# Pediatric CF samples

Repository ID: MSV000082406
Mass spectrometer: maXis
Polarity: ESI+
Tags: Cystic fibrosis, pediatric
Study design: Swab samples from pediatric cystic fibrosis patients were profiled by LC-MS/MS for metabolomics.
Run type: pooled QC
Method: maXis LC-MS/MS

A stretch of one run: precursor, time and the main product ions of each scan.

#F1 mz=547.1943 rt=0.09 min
strong (>30%): 337.103
medium (5-30%): 233.079 338.110
weak (<5%): 234.078

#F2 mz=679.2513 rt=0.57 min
strong (>30%): 337.103 365.135
medium (5-30%): 338.102 366.140
weak (<5%): 163.076

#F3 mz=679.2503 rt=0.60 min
strong (>30%): 337.105 365.136
medium (5-30%): 338.104 366.139 367.141
weak (<5%): 163.071

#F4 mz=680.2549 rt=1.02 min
strong (>30%): 337.103 365.134
medium (5-30%): 338.107 366.137
weak (<5%): 339.103 367.150

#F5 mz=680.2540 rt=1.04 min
strong (>30%): 337.103 365.134
medium (5-30%): 366.139
weak (<5%): 338.106

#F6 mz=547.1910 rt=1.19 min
strong (>30%): 337.104
medium (5-30%): 233.076 234.081 338.104
weak (<5%): 334.815 358.972 408.823 435.406 464.802 525.864

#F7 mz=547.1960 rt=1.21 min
strong (>30%): 337.104
medium (5-30%): 233.076 338.109
weak (<5%): 215.027 234.078 339.099 339.233 356.190 364.925 426.979

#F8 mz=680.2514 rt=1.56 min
strong (>30%): 337.102 365.135
medium (5-30%): 338.104 366.137
weak (<5%): 365.052 451.040

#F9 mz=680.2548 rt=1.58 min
strong (>30%): 337.103 365.134
medium (5-30%): 338.113 366.137
weak (<5%): 243.111 365.264 365.306 367.136 469.046 503.372

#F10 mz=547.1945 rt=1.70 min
strong (>30%): 337.104
medium (5-30%): 233.078 337.193 338.104
weak (<5%): 279.115 337.052 340.807 368.796 428.399 493.915

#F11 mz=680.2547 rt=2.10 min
strong (>30%): 337.105 365.134
medium (5-30%): 338.106 366.138
weak (<5%): 367.140

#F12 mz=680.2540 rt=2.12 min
strong (>30%): 337.105 365.134
medium (5-30%): 338.104 366.139
weak (<5%): 243.095 243.117 339.111 425.082

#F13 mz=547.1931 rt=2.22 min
strong (>30%): 337.102
medium (5-30%): 233.079 338.102
weak (<5%): 306.854 355.097 414.771 428.806 456.435 491.799

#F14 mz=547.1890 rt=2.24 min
strong (>30%): 337.104 338.106
medium (5-30%): 233.074 256.871 339.112 340.931 407.053
weak (<5%): 336.680 365.134 388.298

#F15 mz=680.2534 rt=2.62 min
strong (>30%): 337.103 365.135
medium (5-30%): 338.100 366.141
weak (<5%): 367.141

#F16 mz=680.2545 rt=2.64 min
strong (>30%): 337.101 365.134
medium (5-30%): 338.106 366.142
weak (<5%): 365.192 367.142

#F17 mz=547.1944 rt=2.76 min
strong (>30%): 337.104 338.105
medium (5-30%): 233.080 318.855
weak (<5%): 234.088 365.026 389.073 409.045 496.187 523.773

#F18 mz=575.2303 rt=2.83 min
strong (>30%): 261.109 337.102 365.136
medium (5-30%): 233.068 337.059 338.107 366.133 367.145 449.965 516.666

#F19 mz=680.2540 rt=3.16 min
strong (>30%): 337.103 365.134
medium (5-30%): 338.103 366.138
weak (<5%): 243.098 339.108 367.142

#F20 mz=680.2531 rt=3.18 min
strong (>30%): 337.104 365.134
medium (5-30%): 338.108 366.138
weak (<5%): 367.134

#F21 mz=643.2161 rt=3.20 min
strong (>30%): 365.134
medium (5-30%): 149.059 301.073 366.138
weak (<5%): 367.143

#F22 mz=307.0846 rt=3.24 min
strong (>30%): 210.053 238.086
medium (5-30%): 96.068 124.086 182.059 204.041 210.092 282.076
weak (<5%): 123.081 241.113

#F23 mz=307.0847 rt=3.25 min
strong (>30%): 182.060 210.055 210.090 238.086
medium (5-30%): 123.079 125.069 184.007 204.044 223.065 282.075

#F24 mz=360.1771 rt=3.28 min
strong (>30%): 105.034 163.075
medium (5-30%): 107.072 164.080 212.112
weak (<5%): 205.085 227.108 235.080 238.084 333.249

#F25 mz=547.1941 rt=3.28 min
strong (>30%): 337.104
medium (5-30%): 233.077 338.109
weak (<5%): 160.995 164.920 292.827 296.827 330.145 399.712 407.047

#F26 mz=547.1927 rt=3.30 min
strong (>30%): 337.103
medium (5-30%): 233.080 338.108
weak (<5%): 233.113 234.081 235.078 337.182 339.059 453.483 491.113

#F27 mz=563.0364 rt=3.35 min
strong (>30%): 156.010 293.015
medium (5-30%): 116.031 249.110 271.025 294.011 295.006 311.020 337.100 363.006

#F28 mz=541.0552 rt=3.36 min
strong (>30%): 156.012 271.031
medium (5-30%): 108.046 273.028
weak (<5%): 109.052 197.083 225.105 229.101 415.037 539.044

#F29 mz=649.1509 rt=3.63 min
strong (>30%): 337.104
medium (5-30%): 338.107 365.135
weak (<5%): 149.060 366.136

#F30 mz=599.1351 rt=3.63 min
strong (>30%): 156.011 285.021
medium (5-30%): 108.046 157.014 286.025 287.018
weak (<5%): 92.061 109.043 181.083 309.000

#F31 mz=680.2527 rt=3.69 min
strong (>30%): 337.102 365.135
medium (5-30%): 338.106 366.140
weak (<5%): 243.095 367.138

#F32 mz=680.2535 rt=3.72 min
strong (>30%): 337.102 365.135
medium (5-30%): 338.106 366.141
weak (<5%): 339.106

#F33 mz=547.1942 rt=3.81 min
strong (>30%): 337.104
medium (5-30%): 149.060 233.077 338.105
weak (<5%): 160.988 250.007 313.084 337.163 339.107 353.849

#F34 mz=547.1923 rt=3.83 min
strong (>30%): 337.103
medium (5-30%): 233.076 338.106
weak (<5%): 105.032 175.020 197.011 234.081 337.176 339.113 384.067

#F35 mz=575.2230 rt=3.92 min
strong (>30%): 261.107 337.103 365.135
medium (5-30%): 245.037 262.117 287.009 311.022 338.111 366.138 366.953

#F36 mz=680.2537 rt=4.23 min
strong (>30%): 337.103 365.135
medium (5-30%): 338.108 366.137
weak (<5%): 367.148

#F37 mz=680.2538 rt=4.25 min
strong (>30%): 337.103 365.135
medium (5-30%): 338.107 366.139
weak (<5%): 367.143

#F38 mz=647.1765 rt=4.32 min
strong (>30%): 333.062 337.103
medium (5-30%): 334.063 338.107
weak (<5%): 149.059 335.056

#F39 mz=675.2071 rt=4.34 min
strong (>30%): 337.104 365.135
medium (5-30%): 163.077 333.058 366.134
weak (<5%): 149.066 338.099 365.082 415.980

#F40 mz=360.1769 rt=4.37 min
strong (>30%): 105.034 163.074
medium (5-30%): 106.036
weak (<5%): 105.062 147.122 159.014 164.077 247.081 331.220 353.161

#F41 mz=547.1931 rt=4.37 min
strong (>30%): 337.104
medium (5-30%): 233.077 338.109
weak (<5%): 234.084 309.231 337.162 339.112 374.987 384.094 430.956

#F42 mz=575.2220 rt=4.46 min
strong (>30%): 337.103 365.137
medium (5-30%): 163.076 233.072 261.108 338.111 366.136 374.996 493.039 526.792

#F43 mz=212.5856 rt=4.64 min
strong (>30%): 105.034
medium (5-30%): 97.993 106.039 149.060 154.930 160.995 181.028 191.106 197.015 199.042

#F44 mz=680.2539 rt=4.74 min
strong (>30%): 337.104 365.135
medium (5-30%): 338.106 366.138
weak (<5%): 367.139

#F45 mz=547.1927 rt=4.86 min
strong (>30%): 337.104
medium (5-30%): 233.077 338.109
weak (<5%): 211.083 234.081 401.979 407.055 420.973 429.318 457.257

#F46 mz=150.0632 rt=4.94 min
strong (>30%): 105.033 135.107
medium (5-30%): 77.053 106.042 134.098

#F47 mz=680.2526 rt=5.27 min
strong (>30%): 337.102 365.134
medium (5-30%): 338.103 366.136
weak (<5%): 367.139

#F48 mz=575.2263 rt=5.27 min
strong (>30%): 261.109 337.101 365.136
medium (5-30%): 77.041 233.078 262.106 263.162 338.105 366.141 367.151

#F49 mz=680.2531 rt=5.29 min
strong (>30%): 337.103 365.134
medium (5-30%): 338.109 366.136
weak (<5%): 367.139

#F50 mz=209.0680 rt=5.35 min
strong (>30%): 105.034 149.058
medium (5-30%): 79.047 109.100 125.075 176.900 181.036 199.047 201.047 207.050

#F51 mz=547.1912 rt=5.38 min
strong (>30%): 337.103
medium (5-30%): 233.076 338.108 339.109
weak (<5%): 131.086 174.060 193.114 244.951 375.005 492.840

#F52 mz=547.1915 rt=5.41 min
strong (>30%): 337.104
medium (5-30%): 233.076 338.105
weak (<5%): 149.058 215.031 285.767 355.120 374.070 445.007 509.236

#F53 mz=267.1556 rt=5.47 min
strong (>30%): 184.110 212.108
medium (5-30%): 109.068 130.079 133.026 141.071 231.052
weak (<5%): 143.074 168.080 213.112

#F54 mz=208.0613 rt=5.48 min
strong (>30%): 105.033 184.110 197.015 199.046
medium (5-30%): 132.968 147.978 148.124 169.079 175.046 190.948

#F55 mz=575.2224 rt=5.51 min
strong (>30%): 261.108 337.102 365.135
medium (5-30%): 233.073 233.138 263.157 278.193 338.103 345.032 366.134

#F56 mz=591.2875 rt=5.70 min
strong (>30%): 277.178 337.104
medium (5-30%): 211.081 278.138 278.180 338.110 355.093 365.135 365.426 572.047

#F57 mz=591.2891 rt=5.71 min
strong (>30%): 277.177 278.179 337.105
medium (5-30%): 279.155 279.178 316.819 338.116 340.805 366.134 531.499

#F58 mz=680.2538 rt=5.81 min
strong (>30%): 337.103 365.134
medium (5-30%): 338.106 366.136
weak (<5%): 367.144

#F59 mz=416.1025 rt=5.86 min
strong (>30%): 294.099 334.095 416.100
medium (5-30%): 258.079 280.055 298.072 316.085 328.086 346.098 398.086

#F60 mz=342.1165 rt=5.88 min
strong (>30%): 268.096 328.101 342.117
medium (5-30%): 269.100 286.106 305.081 314.086 319.095 333.112 334.096

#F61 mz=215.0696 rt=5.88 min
strong (>30%): 184.112 212.107
medium (5-30%): 139.030 185.115 196.109 212.188
weak (<5%): 104.909 143.012 156.082 213.104

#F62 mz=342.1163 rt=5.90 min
strong (>30%): 268.096 314.084 328.100 342.115
medium (5-30%): 269.099 286.107 305.078 319.094 333.110 334.096

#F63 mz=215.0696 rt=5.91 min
strong (>30%): 184.111 212.105
medium (5-30%): 121.012 185.117 190.051 197.013 212.074 213.112
weak (<5%): 82.984 105.031

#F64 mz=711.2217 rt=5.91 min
strong (>30%): 398.090 416.101
medium (5-30%): 336.118 399.095 417.102
weak (<5%): 388.070 418.103 711.219

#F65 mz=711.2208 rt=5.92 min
strong (>30%): 398.089 416.101
medium (5-30%): 336.121 399.096 417.103
weak (<5%): 337.123 399.310 400.097 418.108 711.215

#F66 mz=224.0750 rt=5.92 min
strong (>30%): 113.964 184.115 212.105
medium (5-30%): 98.014 106.030 136.043 149.983 152.027 156.078 213.112

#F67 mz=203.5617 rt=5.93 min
strong (>30%): 134.011 172.083 184.110 194.974 197.019
medium (5-30%): 160.990 183.123 194.921 196.112 202.014

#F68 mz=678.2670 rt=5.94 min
strong (>30%): 336.119
medium (5-30%): 337.120 365.135 366.137
weak (<5%): 338.111

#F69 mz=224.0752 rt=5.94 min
strong (>30%): 184.113 196.034 212.107 215.020
medium (5-30%): 116.002 121.017 131.972 149.023 169.090 207.052

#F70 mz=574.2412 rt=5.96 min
strong (>30%): 336.121 365.135
medium (5-30%): 261.108 261.130 337.108 366.134
weak (<5%): 233.073 324.844 336.837 365.097

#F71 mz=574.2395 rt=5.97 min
strong (>30%): 336.120 337.107 365.135
medium (5-30%): 233.076 261.108 338.119 366.132
weak (<5%): 262.099 325.229 366.859

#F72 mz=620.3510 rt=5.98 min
strong (>30%): 336.118
medium (5-30%): 249.183 307.221 337.106 337.128 365.131 495.086
weak (<5%): 308.232 309.234 338.110

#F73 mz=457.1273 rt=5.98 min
strong (>30%): 398.092 416.103
medium (5-30%): 280.064 310.081 316.076 328.074 334.099 336.125 346.090 388.068

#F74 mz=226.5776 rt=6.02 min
strong (>30%): 97.991 105.034 184.113 212.104
medium (5-30%): 100.027 123.118 134.108 180.077 204.907 215.018

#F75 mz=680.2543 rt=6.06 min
strong (>30%): 337.103 365.134
medium (5-30%): 336.120 338.109 366.138
weak (<5%): 367.140

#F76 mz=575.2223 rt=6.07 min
strong (>30%): 261.111 336.120 337.105 365.135 366.140
medium (5-30%): 233.082 262.117 338.109 339.117 487.394

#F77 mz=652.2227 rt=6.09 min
strong (>30%): 337.103
medium (5-30%): 336.118 338.107
weak (<5%): 339.108

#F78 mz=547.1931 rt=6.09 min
strong (>30%): 337.103
medium (5-30%): 233.076 336.122 338.106
weak (<5%): 158.968 164.921 237.178 243.938 334.106 338.898

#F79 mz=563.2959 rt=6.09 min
strong (>30%): 337.102
medium (5-30%): 178.103 189.127 249.184 306.867 335.216 336.120 338.110 356.847 365.134

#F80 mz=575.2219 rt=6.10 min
strong (>30%): 337.103 365.136
medium (5-30%): 233.084 261.106 262.113 336.115 338.105 366.138 453.840 497.317

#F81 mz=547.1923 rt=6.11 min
strong (>30%): 337.103
medium (5-30%): 233.076 336.118 338.109 339.106
weak (<5%): 234.083 243.048 282.825 337.025 369.019

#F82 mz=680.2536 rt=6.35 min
strong (>30%): 337.103 365.134
medium (5-30%): 338.106 366.136

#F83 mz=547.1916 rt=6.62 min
strong (>30%): 337.103
medium (5-30%): 233.078 338.111 339.109
weak (<5%): 234.083 365.128 453.946

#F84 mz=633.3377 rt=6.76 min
strong (>30%): 319.226 337.102
medium (5-30%): 175.035 175.207 319.191 320.227 338.103 363.245 365.137 520.003

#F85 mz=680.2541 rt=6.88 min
strong (>30%): 337.103 365.134
medium (5-30%): 338.105 366.138
weak (<5%): 367.132

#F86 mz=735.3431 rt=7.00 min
strong (>30%): 421.230
medium (5-30%): 321.143 337.098 422.234
weak (<5%): 221.057 338.122 372.830 423.242

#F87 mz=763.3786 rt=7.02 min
strong (>30%): 421.233
medium (5-30%): 322.146 337.108 338.113 366.138 422.234 423.234 445.226 519.144 610.311

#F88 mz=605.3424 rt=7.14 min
strong (>30%): 337.103
medium (5-30%): 291.228 338.108 339.108 365.137
weak (<5%): 98.917 292.236 366.846 450.974 491.475

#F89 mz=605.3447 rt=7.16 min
strong (>30%): 337.103
medium (5-30%): 291.228 338.106 365.134
weak (<5%): 261.108 292.232 294.871 339.105 366.135 465.121

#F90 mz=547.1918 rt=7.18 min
strong (>30%): 337.102
medium (5-30%): 233.078 338.100
weak (<5%): 133.103 161.100 258.926 306.851 337.211 366.128 480.135

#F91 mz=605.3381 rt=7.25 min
strong (>30%): 337.104
medium (5-30%): 249.047 293.185 333.219 336.117 338.108 350.904 365.135 366.132 584.932

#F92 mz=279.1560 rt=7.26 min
strong (>30%): 149.023
medium (5-30%): 121.032 150.026 193.101 193.127 204.090 212.924 233.134 235.163 239.088

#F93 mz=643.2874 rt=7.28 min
strong (>30%): 365.133
medium (5-30%): 149.061 176.062 337.101 366.131 442.293
weak (<5%): 321.944 325.192 327.250 520.753

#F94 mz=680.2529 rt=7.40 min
strong (>30%): 337.104 365.134
medium (5-30%): 338.106 366.137
weak (<5%): 367.142

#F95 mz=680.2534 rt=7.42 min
strong (>30%): 337.102 365.134
medium (5-30%): 338.103 366.137
weak (<5%): 367.144

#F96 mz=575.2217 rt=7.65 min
strong (>30%): 261.109 337.101 365.138 366.144
medium (5-30%): 176.066 184.983 243.097 338.108 404.845 422.840

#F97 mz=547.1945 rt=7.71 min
strong (>30%): 337.103
medium (5-30%): 233.078 234.082 338.110 365.131
weak (<5%): 235.092 337.180 338.186 339.100 428.893

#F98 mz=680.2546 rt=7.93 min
strong (>30%): 337.103 365.135
medium (5-30%): 338.106 366.139
weak (<5%): 367.141

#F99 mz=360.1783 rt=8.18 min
strong (>30%): 105.034
medium (5-30%): 106.038 163.074 333.254
weak (<5%): 77.039 164.081 164.920 165.083 315.957

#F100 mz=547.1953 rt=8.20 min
strong (>30%): 337.104
medium (5-30%): 233.075 338.111 545.360
weak (<5%): 226.951 308.844 308.875 336.134 337.051 339.112

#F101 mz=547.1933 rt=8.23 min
strong (>30%): 337.104 338.106
medium (5-30%): 164.918 233.078 234.090 333.262 339.083
weak (<5%): 149.023 265.126 339.105

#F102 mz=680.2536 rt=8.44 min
strong (>30%): 337.103 365.135
medium (5-30%): 338.107 366.138
weak (<5%): 367.142

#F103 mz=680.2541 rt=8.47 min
strong (>30%): 337.104 365.134
medium (5-30%): 338.107 366.137
weak (<5%): 367.141

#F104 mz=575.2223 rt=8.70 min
strong (>30%): 337.103 365.140 366.135
medium (5-30%): 173.137 184.893 248.029 261.105 327.917 338.109 556.072

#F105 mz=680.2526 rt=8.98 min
strong (>30%): 337.103 365.135
medium (5-30%): 338.108 366.139
weak (<5%): 367.146

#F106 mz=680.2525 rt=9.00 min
strong (>30%): 337.104 365.134
medium (5-30%): 338.106 366.137
weak (<5%): 367.147

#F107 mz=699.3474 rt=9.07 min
strong (>30%): 337.105 338.102
medium (5-30%): 163.083 226.951 256.957 300.294 343.134 365.143 385.237 394.778

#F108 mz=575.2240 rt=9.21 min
strong (>30%): 261.111 337.102 365.132
medium (5-30%): 96.089 233.070 236.904 259.120 261.076 338.110 366.134

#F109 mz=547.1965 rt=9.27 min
strong (>30%): 337.103
medium (5-30%): 90.978 158.961 164.918 233.078 261.103 338.104 339.114
weak (<5%): 381.163 545.352

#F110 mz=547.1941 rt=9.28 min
strong (>30%): 337.103
medium (5-30%): 149.046 233.085 235.092 280.839 338.108 339.107 345.234 382.757 403.363

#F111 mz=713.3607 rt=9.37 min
strong (>30%): 337.103
medium (5-30%): 249.953 318.293 326.818 338.109 339.108 366.145 399.238 400.247 401.724

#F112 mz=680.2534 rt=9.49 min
strong (>30%): 337.104 365.134
medium (5-30%): 338.107 366.139
weak (<5%): 367.140

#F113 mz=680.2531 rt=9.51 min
strong (>30%): 337.104 365.134
medium (5-30%): 338.107 366.138
weak (<5%): 367.141

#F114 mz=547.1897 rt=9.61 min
strong (>30%): 337.103
medium (5-30%): 233.078 283.258 285.274 338.104 367.150 381.158 397.015
weak (<5%): 234.072 265.904

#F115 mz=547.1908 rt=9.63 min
strong (>30%): 337.105
medium (5-30%): 233.073 283.254 338.107
weak (<5%): 208.944 251.055 337.173 339.106 346.771 446.710

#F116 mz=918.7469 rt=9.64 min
strong (>30%): 117.089 189.210 337.103 378.273 575.511 576.508 626.334 856.524 915.750 916.773

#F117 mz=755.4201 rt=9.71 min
strong (>30%): 365.136
medium (5-30%): 184.073 337.091 338.103 366.138 397.378 445.238
weak (<5%): 212.033 446.233 709.399

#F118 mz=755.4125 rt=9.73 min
strong (>30%): 365.137
medium (5-30%): 177.127 191.179 226.957 366.140 411.406 445.233 456.301 486.733 560.925
